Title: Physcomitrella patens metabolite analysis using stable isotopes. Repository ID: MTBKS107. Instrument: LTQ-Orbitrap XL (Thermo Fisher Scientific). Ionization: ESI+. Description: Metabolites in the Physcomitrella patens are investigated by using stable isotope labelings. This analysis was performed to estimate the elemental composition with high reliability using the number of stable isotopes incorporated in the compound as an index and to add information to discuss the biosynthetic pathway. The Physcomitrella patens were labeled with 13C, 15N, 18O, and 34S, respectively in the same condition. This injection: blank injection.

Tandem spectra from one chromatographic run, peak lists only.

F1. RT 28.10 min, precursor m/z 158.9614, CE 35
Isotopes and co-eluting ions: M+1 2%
data:
  97.0410: 100
  100.9859: 2
  107.0636: 3
  114.9405: 19
  117.0101: 7
  118.0464: 12
  129.0602: 7
  138.0296: 3

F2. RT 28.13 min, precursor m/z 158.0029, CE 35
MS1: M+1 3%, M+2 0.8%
data:
  107.0854: 25
  117.0495: 100

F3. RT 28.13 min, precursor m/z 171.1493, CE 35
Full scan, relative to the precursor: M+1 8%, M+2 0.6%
data:
  57.0889: 12
  109.1196: 7
  125.1490: 16
  129.0632: 24
  130.1515: 89
  139.1050: 2
  144.1289: 7
  150.0284: 9
  151.0235: 6
  153.1747: 100
  158.9042: 5

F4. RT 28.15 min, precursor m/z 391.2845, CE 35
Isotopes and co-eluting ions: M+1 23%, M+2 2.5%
data:
  149.0689: 100
  167.0697: 22
  259.7087: 3
  278.3494: 4
  279.0430: 26
  342.0479: 5
  372.8189: 3

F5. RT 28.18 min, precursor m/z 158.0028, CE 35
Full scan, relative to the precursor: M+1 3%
data:
  107.0512: 24
  117.0456: 100

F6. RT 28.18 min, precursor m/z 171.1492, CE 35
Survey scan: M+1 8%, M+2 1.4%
data:
  89.1142: 100

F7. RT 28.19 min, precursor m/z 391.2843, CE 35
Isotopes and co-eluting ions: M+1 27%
data:
  149.0870: 100
  166.9670: 22
  258.8043: 2
  259.7453: 4
  278.3045: 7
  278.9568: 22
  342.3403: 4
  373.1784: 5

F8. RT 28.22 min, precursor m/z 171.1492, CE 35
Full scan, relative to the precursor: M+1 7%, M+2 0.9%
data:
  97.0672: 3
  97.9675: 4
  101.0652: 8
  112.1130: 3
  112.9510: 9
  122.9963: 3
  127.1460: 5
  129.0186: 17
  130.0802: 79
  143.0682: 9
  145.8329: 3
  153.1630: 100
  156.0780: 5
  159.1500: 11
  162.0714: 15

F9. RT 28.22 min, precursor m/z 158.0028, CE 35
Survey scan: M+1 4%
data:
  107.0449: 24
  117.0343: 100

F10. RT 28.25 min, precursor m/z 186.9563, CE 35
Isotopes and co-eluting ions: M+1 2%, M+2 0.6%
data:
  97.1175: 19
  115.0068: 29
  125.0567: 23
  129.0624: 8
  142.1169: 5
  143.0065: 21
  144.0184: 2
  145.9722: 100
  147.0751: 4
  163.8850: 8
  169.1137: 4
  176.1700: 2

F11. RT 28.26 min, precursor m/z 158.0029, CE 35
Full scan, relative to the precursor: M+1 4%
data:
  107.0778: 24
  117.0337: 100

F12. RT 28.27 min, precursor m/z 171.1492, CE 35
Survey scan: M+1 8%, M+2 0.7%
data:
  72.1035: 14
  89.1100: 100
  130.1349: 6
  153.1109: 5

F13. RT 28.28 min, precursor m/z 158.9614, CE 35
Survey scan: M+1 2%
data:
  97.0072: 100
  101.0957: 3
  115.0435: 23
  117.0376: 8
  118.0436: 11
  129.0187: 9

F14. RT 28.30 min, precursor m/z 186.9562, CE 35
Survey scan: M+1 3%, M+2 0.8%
data:
  97.0032: 16
  114.9786: 28
  124.9976: 22
  128.9643: 9
  142.9834: 19
  145.9403: 100
  147.0055: 6
  163.9439: 8
  169.1335: 5

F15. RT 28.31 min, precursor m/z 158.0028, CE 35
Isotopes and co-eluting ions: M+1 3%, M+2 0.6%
data:
  107.0562: 27
  117.0041: 100

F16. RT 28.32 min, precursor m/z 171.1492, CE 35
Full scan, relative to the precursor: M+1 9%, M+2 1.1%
data:
  93.0988: 4
  100.1287: 3
  115.1171: 7
  126.0892: 6
  127.0924: 3
  129.1743: 15
  130.1483: 67
  135.0794: 21
  143.0712: 18
  148.1767: 3
  153.0896: 100
  154.0777: 3
  156.1512: 3
  161.9264: 14

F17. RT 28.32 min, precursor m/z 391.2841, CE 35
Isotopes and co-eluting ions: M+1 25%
data:
  149.0628: 100
  167.0441: 20
  259.7297: 2
  278.3034: 5
  279.0113: 26
  342.2016: 2
  349.7743: 2
  372.8528: 3

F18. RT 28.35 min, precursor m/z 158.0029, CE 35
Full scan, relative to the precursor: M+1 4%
data:
  107.1131: 28
  117.0558: 100

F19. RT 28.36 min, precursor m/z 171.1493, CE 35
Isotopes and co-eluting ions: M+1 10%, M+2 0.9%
data:
  72.0969: 100
  83.0880: 4
  101.1006: 2
  127.0910: 2
  130.1735: 24
  135.0564: 7
  149.9527: 3
  151.0738: 2

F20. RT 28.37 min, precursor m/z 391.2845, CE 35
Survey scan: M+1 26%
data:
  149.0749: 100
  167.1361: 22
  259.1223: 5
  260.2736: 10
  278.2466: 6
  278.9901: 29
  341.1046: 3
  342.3384: 6
  373.0292: 6
  373.7561: 2

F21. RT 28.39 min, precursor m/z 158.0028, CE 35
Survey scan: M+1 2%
data:
  107.0374: 24
  117.0432: 100

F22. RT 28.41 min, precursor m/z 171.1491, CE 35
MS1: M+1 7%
data:
  74.8989: 3
  99.0622: 3
  101.1372: 11
  110.0076: 3
  111.1356: 12
  125.1324: 13
  126.9516: 6
  129.1427: 13
  130.0840: 100
  131.9853: 2
  139.0119: 4
  143.1714: 21
  150.0051: 15
  153.0719: 81
  156.1877: 13

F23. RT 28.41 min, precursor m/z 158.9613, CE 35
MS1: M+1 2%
data:
  97.0588: 100
  101.1302: 2
  115.0380: 22
  117.0776: 7
  118.1019: 9
  129.0743: 8

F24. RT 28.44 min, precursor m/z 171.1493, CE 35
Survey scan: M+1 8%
data:
  101.9967: 3
  130.1331: 79
  143.0158: 13
  144.1798: 3
  153.1232: 100
  156.0712: 5

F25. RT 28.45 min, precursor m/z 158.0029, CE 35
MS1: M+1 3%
data:
  107.0472: 28
  117.0190: 100

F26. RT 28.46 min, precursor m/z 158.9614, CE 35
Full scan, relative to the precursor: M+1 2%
data:
  97.0372: 100
  101.1213: 3
  107.0126: 2
  114.9748: 20
  117.0138: 6
  118.0622: 9
  129.0461: 9

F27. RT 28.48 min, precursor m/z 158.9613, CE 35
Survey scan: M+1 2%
data:
  97.0583: 100
  101.0923: 3
  107.1363: 2
  114.9620: 19
  117.0064: 8
  118.0836: 7
  129.0010: 8

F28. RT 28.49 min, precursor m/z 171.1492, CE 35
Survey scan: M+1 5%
data:
  72.1068: 100
  73.0759: 4
  95.1252: 3
  112.1463: 3
  113.1005: 8
  125.0993: 6
  129.0112: 7
  130.0601: 40
  143.1850: 3
  150.0045: 51
  153.0508: 52
  153.9792: 3
  156.1004: 3

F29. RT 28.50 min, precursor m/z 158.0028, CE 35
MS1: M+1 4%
data:
  107.0412: 24
  117.0020: 100

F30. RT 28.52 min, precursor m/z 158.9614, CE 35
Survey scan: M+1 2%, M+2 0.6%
data:
  96.9985: 100
  100.9970: 3
  107.0425: 2
  115.0131: 19
  116.9970: 10
  118.0326: 8
  129.0549: 7

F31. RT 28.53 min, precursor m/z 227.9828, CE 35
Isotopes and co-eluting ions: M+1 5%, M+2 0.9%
data:
  186.9477: 100

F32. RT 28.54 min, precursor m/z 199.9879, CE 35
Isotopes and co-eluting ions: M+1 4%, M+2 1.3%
data:
  74.1747: 9
  100.2099: 3
  158.9971: 100
  176.8190: 4

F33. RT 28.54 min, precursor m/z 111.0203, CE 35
data:
  88.0240: 100
  96.8945: 38
  99.9811: 5
  102.1116: 19
  108.0951: 9

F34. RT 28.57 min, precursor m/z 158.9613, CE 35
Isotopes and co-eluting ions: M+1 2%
data:
  97.0609: 100
  101.0229: 3
  107.0939: 2
  115.0851: 20
  117.0675: 8
  118.0060: 9
  128.9775: 9

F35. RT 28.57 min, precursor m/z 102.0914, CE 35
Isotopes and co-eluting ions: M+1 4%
data:
  60.1577: 38
  74.1680: 7
  81.6105: 100
  90.4190: 35

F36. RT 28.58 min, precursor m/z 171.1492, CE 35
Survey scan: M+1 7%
data:
  83.1139: 19
  89.9143: 3
  99.0819: 9
  101.1165: 29
  105.1359: 6
  116.1021: 3
  126.1499: 8
  127.0386: 9
  127.9936: 10
  129.1282: 28
  130.0040: 100
  140.9389: 10
  143.1854: 20
  150.0942: 9
  154.1503: 6
  156.0240: 20
  156.9299: 14
  157.9943: 3
  158.8213: 18
  160.0527: 6
  162.1779: 18

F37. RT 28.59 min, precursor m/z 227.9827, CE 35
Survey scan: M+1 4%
data:
  186.9117: 100
  209.1587: 6
  210.1125: 3

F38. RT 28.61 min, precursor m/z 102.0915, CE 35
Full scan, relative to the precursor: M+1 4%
data:
  55.9833: 35
  72.9449: 35
  74.8846: 28
  96.8961: 100

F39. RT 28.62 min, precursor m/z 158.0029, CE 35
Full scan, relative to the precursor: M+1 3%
data:
  107.1383: 25
  117.0263: 100

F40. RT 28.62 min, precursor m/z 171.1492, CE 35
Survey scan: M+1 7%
data:
  90.0224: 17
  105.9219: 19
  112.1260: 11
  113.0974: 66
  125.1552: 100
  133.1388: 7
  139.1438: 38
  147.9861: 32
  154.1646: 25
  162.1922: 90

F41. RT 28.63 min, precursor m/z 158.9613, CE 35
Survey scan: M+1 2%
data:
  97.0591: 100
  101.0164: 3
  115.0166: 19
  117.0871: 7
  118.0884: 7
  129.0922: 8
  138.1022: 3

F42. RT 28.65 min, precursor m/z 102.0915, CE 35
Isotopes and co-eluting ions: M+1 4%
data:
  60.1786: 55
  74.2166: 12
  81.6151: 100
  85.1722: 3
  90.4099: 37

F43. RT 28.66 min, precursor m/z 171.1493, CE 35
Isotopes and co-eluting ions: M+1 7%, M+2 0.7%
data:
  113.0792: 3
  114.0697: 3
  125.0954: 14
  125.9218: 3
  127.0022: 6
  128.9960: 13
  129.9945: 67
  153.1850: 100
  156.1651: 13
  157.9511: 4

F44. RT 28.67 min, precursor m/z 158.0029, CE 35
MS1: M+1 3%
data:
  107.0455: 25
  117.0567: 100

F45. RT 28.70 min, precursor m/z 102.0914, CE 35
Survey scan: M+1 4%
data:
  60.1553: 59
  74.2536: 12
  81.5694: 100
  85.0203: 7
  90.4234: 34

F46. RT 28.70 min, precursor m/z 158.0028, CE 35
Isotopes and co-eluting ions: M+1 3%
data:
  107.0403: 26
  117.0680: 100

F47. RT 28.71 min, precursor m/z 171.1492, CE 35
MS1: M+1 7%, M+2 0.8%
data:
  83.1146: 3
  87.9122: 2
  90.0206: 6
  93.0451: 2
  101.0443: 20
  113.1327: 8
  114.8723: 3
  123.1558: 4
  130.1453: 90
  135.1129: 20
  141.1197: 8
  153.1929: 100
  155.9966: 8
  158.8046: 3

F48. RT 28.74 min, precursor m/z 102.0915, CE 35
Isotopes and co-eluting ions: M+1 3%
data:
  60.1994: 67
  74.2010: 15
  81.6900: 100
  84.1723: 2
  85.0635: 4
  89.9336: 10
  90.5481: 35

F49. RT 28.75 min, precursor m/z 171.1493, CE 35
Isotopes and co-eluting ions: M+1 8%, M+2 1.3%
data:
  75.0921: 2
  89.9345: 3
  92.0891: 10
  96.9650: 3
  99.1240: 3
  109.0113: 10
  113.1086: 3
  126.0140: 7
  130.0972: 90
  135.1212: 8
  139.0413: 2
  142.0763: 3
  147.9824: 3
  149.9728: 3
  153.0907: 100
  156.1222: 16
  158.8740: 9

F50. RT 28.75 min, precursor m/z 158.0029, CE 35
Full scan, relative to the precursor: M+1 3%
data:
  107.0410: 25
  117.0781: 100

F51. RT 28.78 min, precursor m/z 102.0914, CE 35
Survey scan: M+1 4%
data:
  60.1767: 71
  81.5914: 100
  90.3538: 32
